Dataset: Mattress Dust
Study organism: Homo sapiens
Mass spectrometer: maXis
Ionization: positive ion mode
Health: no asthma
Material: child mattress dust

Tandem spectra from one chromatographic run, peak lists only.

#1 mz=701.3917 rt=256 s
{701.391, 100}

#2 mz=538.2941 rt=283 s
{535.782, 8} {538.293, 100}

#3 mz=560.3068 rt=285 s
{133.086, 10} {144.078, 6} {177.111, 9} {557.794, 5} {560.308, 100}

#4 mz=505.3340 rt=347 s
{503.289, 4} {505.334, 100}

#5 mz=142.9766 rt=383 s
{101.952, 48} {113.965, 19} {115.965, 32} {116.973, 23} {117.961, 18} {124.089, 100} {125.075, 18} {125.988, 27} {132.003, 24} {132.968, 18} {133.931, 38} {135.928, 25} {140.950, 18} {142.977, 18}

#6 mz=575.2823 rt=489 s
{149.021, 5} {455.337, 10} {495.326, 4} {575.281, 100}

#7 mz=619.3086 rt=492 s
{499.361, 7} {500.364, 3} {619.309, 100}

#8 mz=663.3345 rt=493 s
{339.151, 1} {543.381, 8} {544.382, 2} {561.398, 1} {562.395, 1} {563.406, 1} {663.335, 100}

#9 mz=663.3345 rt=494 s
{543.387, 6} {544.388, 2} {562.401, 2} {563.400, 2} {663.335, 100}

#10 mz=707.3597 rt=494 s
{587.396, 4} {588.420, 7} {607.429, 7} {707.361, 100}

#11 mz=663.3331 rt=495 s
{543.382, 10} {663.333, 100}

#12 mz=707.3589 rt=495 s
{587.406, 5} {606.424, 4} {607.420, 3} {707.359, 100}
